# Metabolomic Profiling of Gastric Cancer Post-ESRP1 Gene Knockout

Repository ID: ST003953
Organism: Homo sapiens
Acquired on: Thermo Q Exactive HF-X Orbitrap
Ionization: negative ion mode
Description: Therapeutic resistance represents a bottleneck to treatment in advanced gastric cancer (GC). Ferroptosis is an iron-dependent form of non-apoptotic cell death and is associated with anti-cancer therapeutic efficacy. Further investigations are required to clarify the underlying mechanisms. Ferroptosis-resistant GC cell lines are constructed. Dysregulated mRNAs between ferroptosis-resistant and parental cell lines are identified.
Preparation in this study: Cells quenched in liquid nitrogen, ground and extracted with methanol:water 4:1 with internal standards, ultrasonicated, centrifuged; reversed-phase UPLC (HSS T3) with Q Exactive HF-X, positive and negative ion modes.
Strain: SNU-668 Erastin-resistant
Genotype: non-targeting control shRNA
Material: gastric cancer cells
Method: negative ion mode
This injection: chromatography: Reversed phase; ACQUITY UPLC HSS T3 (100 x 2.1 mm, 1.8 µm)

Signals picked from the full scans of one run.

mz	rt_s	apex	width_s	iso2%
279.233	374	1.0e6	3	-
408.251	374	8.1e5	3	-
410.236	374	7.5e5	4	-
319.817	374	4.9e5	8	-
199.793	374	4.5e5	7	-
170.847	374	3.7e5	13	-
386.715	374	3.2e5	18	-
220.871	374	3.1e5	7	-
504.309	375	3.6e6	4	-
564.329	375	3.2e6	4	-
396.146	375	8.1e5	4	-
323.168	375	6.7e5	6	-
357.174	375	4.1e5	4	-
612.260	375	4.1e5	3	-
211.830	375	3.7e5	20	-
353.778	375	3.2e5	16	-
369.752	375	3.1e5	16	-
822.577	375	3.1e5	13	-
283.191	375	3.0e5	3	-
130.991	375	1.1e6	12	-
581.320	375	9.5e5	4	-
125.872	375	5.7e5	8	-
815.518	375	5.5e5	12	-
251.838	375	3.4e5	11	-
164.897	375	3.3e5	11	-
201.906	375	2.9e5	8	-
502.293	376	2.7e6	3	-
507.271	376	1.8e6	4	-
386.236	376	1.7e6	4	-
464.277	376	7.0e5	4	-
297.817	376	4.4e5	16	-
124.890	376	3.5e5	11	-
320.841	376	3.3e5	12	-
399.137	376	3.2e5	6	-
443.300	376	3.2e5	4	-
355.775	376	2.9e5	6	-
371.749	376	2.8e5	15	-
621.303	376	2.1e6	5	-
293.179	376	2.0e6	5	-
243.196	376	1.2e6	3	-
